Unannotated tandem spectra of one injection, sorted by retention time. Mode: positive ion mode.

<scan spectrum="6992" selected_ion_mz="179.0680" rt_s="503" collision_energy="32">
<mz_array>56.9428 72.9373 84.9597 86.9542 90.9473 102.9700 104.9634 104.9840 116.9633 118.9426 132.9587 132.9801 133.0168 146.9731 150.9685 161.0122 164.9852 179.0664</mz_array>
<intensity_array>15 36 100 15 31 26 39 34 43 22 74 58 31 24 25 67 21 52</intensity_array>
</scan>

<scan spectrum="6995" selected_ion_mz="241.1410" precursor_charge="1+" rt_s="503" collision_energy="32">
<mz_array>84.9598 105.0340 177.0887 183.9120 196.9193 201.9222 203.9373 208.9877 209.1152 211.0271 224.0943 226.9564 227.0204 227.9384 229.0021 229.9171 241.1434</mz_array>
<intensity_array>5 12 40 53 4 17 3 3 100 4 3 3 11 17 14 4 47</intensity_array>
</scan>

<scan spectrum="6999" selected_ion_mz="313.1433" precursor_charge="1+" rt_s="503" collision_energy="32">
<mz_array>57.0707 80.9468 91.0543 149.0242 176.1388 181.0837 223.7712 224.8851 265.0225 266.9976 278.9428 281.0501 283.0290 297.0486 299.0613</mz_array>
<intensity_array>4 3 23 13 2 5 3 3 4 4 3 19 13 7 100</intensity_array>
</scan>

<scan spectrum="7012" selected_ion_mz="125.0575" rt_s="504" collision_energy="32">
<mz_array>78.9976 79.0549 80.0497 82.0655 92.9007 92.9495 93.0128 95.9336 96.0677 97.0072 97.0642 107.0285 107.0856 108.0441 108.9411 110.9125 110.9579 111.0234</mz_array>
<intensity_array>7 2 3 4 22 4 22 2 2 10 2 3 3 4 10 2 7 100</intensity_array>
</scan>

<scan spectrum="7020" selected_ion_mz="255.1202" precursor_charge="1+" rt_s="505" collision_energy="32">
<mz_array>80.9473 84.9598 139.0731 157.8041 160.8996 196.9200 198.9250 203.9388 209.0164 211.0262 212.9419 223.0618 225.0410 227.0240 240.9390 241.0352 241.9519 255.1201</mz_array>
<intensity_array>6 20 9 4 5 14 7 5 4 5 5 6 9 14 27 11 6 100</intensity_array>
</scan>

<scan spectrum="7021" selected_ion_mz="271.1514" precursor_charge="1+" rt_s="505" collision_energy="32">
<mz_array>84.9600 193.8383 200.9186 228.9129 256.9067 257.9057 271.1544</mz_array>
<intensity_array>15 5 16 10 19 9 100</intensity_array>
</scan>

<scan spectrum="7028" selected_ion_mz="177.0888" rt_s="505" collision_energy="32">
<mz_array>56.9426 72.9374 84.9598 90.9480 98.9867 100.9579 102.9704 114.9843 116.9996 118.9413 130.9805 131.0024 132.9947 144.9946 145.0344 148.9903 158.9747 163.0023</mz_array>
<intensity_array>2 5 100 4 6 8 9 3 3 2 9 2 8 5 2 5 3 4</intensity_array>
</scan>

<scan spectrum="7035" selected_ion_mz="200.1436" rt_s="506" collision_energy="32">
<mz_array>56.9651 84.9597 100.9912 106.9441 106.9637 108.9588 136.9540 153.9700 154.9653 155.0377 158.0173 159.0137 171.1049 173.0487 183.9126 187.0212 191.0582 200.1437</mz_array>
<intensity_array>4 14 4 6 3 10 5 5 13 10 8 15 3 45 6 4 10 100</intensity_array>
</scan>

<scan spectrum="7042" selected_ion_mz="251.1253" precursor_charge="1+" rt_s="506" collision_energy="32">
<mz_array>84.9600 98.9851 156.9433 159.0139 173.0109 174.9537 176.9704 188.9701 192.9653 202.9864 204.9661 206.9801 208.8833 218.9805 220.9949 222.9795 236.9478 236.9917</mz_array>
<intensity_array>8 9 8 8 7 8 6 64 11 7 12 100 6 47 13 7 8 70</intensity_array>
</scan>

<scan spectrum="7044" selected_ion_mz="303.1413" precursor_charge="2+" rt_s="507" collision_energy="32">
<mz_array>50.6525 79.4890 84.9590 129.6689 216.8755 242.9239 270.9179 274.8512 288.9273 401.8496 583.2929</mz_array>
<intensity_array>16 15 16 18 18 18 56 27 100 16 65</intensity_array>
</scan>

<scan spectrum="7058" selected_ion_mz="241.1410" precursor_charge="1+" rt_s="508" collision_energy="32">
<mz_array>84.9590 105.0337 177.0889 182.9416 183.9120 183.9469 196.9217 201.9227 203.9399 209.1151 211.0290 219.9334 224.9262 226.9225 227.0198 227.9379 228.9988 229.9190</mz_array>
<intensity_array>6 25 38 6 100 6 7 35 6 95 8 8 6 8 25 34 34 10</intensity_array>
</scan>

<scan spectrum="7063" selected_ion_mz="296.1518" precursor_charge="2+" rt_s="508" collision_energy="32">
<mz_array>177.8661 195.8762 201.8661 208.8808 213.8851 225.8844 250.8922 251.8667 263.9009 269.8773 281.0503 281.9127 283.0291 296.1519 299.0623 402.7159 569.3151 570.3069</mz_array>
<intensity_array>7 10 7 3 11 7 4 8 5 4 6 23 6 100 29 4 67 15</intensity_array>
</scan>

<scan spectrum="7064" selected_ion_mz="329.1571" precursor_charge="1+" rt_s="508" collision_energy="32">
<mz_array>98.9841 123.0410 137.0575 174.9923 180.8851 183.0642 186.9859 197.0789 208.8847 255.1198 302.7999 329.1580</mz_array>
<intensity_array>40 20 22 16 12 14 11 20 13 35 16 100</intensity_array>
</scan>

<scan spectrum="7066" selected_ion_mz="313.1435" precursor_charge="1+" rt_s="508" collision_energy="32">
<mz_array>91.0544 149.0238 218.8690 222.1092 265.0208 265.1512 266.8692 266.9950 274.7943 278.9430 281.0510 283.0313 296.9444 297.0468 299.0618 299.1401 299.8726 300.0623</mz_array>
<intensity_array>29 13 3 5 6 8 3 3 3 3 24 14 4 6 100 6 3 4</intensity_array>
</scan>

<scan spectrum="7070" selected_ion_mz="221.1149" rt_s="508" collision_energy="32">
<mz_array>50.9517 57.0699 84.9598 90.9767 118.9799 135.9487 144.9954 158.9937 161.0127 163.0061 175.0049 179.0233 188.9699 189.0061 207.0135 212.8393 221.1160</mz_array>
<intensity_array>3 3 16 10 3 3 4 4 10 8 5 6 4 4 6 3 100</intensity_array>
</scan>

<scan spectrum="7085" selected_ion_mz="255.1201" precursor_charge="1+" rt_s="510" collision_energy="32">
<mz_array>84.9598 139.0731 171.0345 196.9202 209.0134 214.9249 223.0630 225.0423 226.9261 227.0227 240.9349 241.0382 241.9480 255.1203</mz_array>
<intensity_array>15 12 3 9 4 5 12 9 6 9 26 14 6 100</intensity_array>
</scan>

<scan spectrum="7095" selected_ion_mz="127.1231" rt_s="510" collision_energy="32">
<mz_array>79.0132 80.9927 82.0650 84.0811 92.9919 93.0125 95.0085 99.0033 100.0748 109.0253 111.0032 111.0226 113.0191 127.1221</mz_array>
<intensity_array>2 5 5 7 2 2 16 13 4 3 2 3 100 2</intensity_array>
</scan>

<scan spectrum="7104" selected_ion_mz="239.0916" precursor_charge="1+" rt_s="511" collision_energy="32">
<mz_array>147.0805 165.0553 175.0755 179.0704 193.0862 221.0809 225.0478 239.0898</mz_array>
<intensity_array>2 7 4 95 100 19 2 55</intensity_array>
</scan>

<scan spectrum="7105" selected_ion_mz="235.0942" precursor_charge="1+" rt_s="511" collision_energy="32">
<mz_array>84.9596 98.9763 100.9901 148.9898 163.0276 179.1083 189.0442 202.8955 202.9784 203.0573 207.0558 220.9887 235.0910</mz_array>
<intensity_array>11 4 4 4 6 6 7 6 6 5 6 10 100</intensity_array>
</scan>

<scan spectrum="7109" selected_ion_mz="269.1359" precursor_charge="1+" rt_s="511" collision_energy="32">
<mz_array>84.9597 123.0426 181.0814 222.8974 269.1377</mz_array>
<intensity_array>19 10 8 9 100</intensity_array>
</scan>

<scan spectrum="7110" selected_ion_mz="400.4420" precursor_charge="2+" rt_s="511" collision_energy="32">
<mz_array>208.8865 475.0932</mz_array>
<intensity_array>93 100</intensity_array>
</scan>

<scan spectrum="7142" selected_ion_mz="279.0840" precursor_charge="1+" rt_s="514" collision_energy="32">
<mz_array>72.9375 80.9473 84.9599 106.1444 149.0234 186.9206 190.8736 208.8842 218.8712 226.8939 232.9275 233.0681 236.8779 254.8864 261.0767 264.8721</mz_array>
<intensity_array>14 11 20 11 100 11 22 39 12 22 28 18 17 11 17 18</intensity_array>
</scan>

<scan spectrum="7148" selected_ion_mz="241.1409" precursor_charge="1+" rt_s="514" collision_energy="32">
<mz_array>55.9347 84.9601 105.0337 183.9125 183.9484 185.9263 196.9217 201.9219 203.9401 209.1147 210.9900 211.0302 213.9234 226.9194 227.0247 227.9385 229.0014 229.9162</mz_array>
<intensity_array>6 10 18 100 8 7 5 35 6 32 5 7 7 7 28 30 28 6</intensity_array>
</scan>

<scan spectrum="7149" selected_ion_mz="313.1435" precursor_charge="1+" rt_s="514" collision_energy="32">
<mz_array>67.0999 91.0542 149.0241 220.8857 265.0204 281.0508 283.0325 297.0436 299.0617 300.0608</mz_array>
<intensity_array>3 26 11 3 4 24 16 6 100 3</intensity_array>
</scan>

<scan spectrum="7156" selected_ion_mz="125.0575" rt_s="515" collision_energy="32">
<mz_array>77.0179 78.9973 82.0649 83.0491 92.9010 92.9497 93.0129 95.9331 97.0075 97.0278 97.0399 107.0292 107.0858 108.0447 108.9414 110.9575 111.0234</mz_array>
<intensity_array>3 6 3 2 25 7 20 2 9 2 3 4 3 5 11 7 100</intensity_array>
</scan>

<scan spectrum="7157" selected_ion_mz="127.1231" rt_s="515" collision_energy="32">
<mz_array>71.0485 79.0129 80.9933 81.0694 82.0652 84.0807 95.0085 99.0033 100.0758 109.0254 111.0226 113.0191 127.1236</mz_array>
<intensity_array>2 3 6 2 5 8 15 13 4 3 3 100 2</intensity_array>
</scan>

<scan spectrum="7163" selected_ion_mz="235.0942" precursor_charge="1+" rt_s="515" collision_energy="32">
<mz_array>84.9594 98.9759 102.0546 170.9581 179.1039 188.9684 189.0438 202.9862 207.0540 208.8794 220.9033 220.9855 235.0909</mz_array>
<intensity_array>9 5 4 5 4 8 10 4 8 5 6 7 100</intensity_array>
</scan>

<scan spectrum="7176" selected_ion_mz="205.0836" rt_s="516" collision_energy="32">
<mz_array>83.9293 84.9600 102.9480 127.9556 144.9582 144.9933 145.9668 149.0237 159.9460 163.9771 172.9864 175.0014 177.0426 177.9563 187.0026 190.9965 191.9722 205.0835</mz_array>
<intensity_array>6 13 7 22 7 6 34 9 17 15 21 6 7 46 10 100 42 26</intensity_array>
</scan>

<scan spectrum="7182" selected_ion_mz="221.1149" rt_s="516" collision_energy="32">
<mz_array>84.9595 90.9761 109.1040 117.0211 144.9944 148.8567 161.0124 163.0057 175.0041 207.0143 221.1178</mz_array>
<intensity_array>21 15 5 5 6 5 16 16 12 8 100</intensity_array>
</scan>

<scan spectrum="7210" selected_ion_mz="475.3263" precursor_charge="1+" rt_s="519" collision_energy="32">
<mz_array>50.9185 52.8109 52.8166 58.8621 107.7665 118.8230 247.8716 475.3256</mz_array>
<intensity_array>1 3 2 1 1 1 1 100</intensity_array>
</scan>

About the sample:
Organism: Homo sapiens
Acquired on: Thermo Q Exactive HF-X Orbitrap
Material: NIST SRM 1950 blood plasma
Run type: standard
Run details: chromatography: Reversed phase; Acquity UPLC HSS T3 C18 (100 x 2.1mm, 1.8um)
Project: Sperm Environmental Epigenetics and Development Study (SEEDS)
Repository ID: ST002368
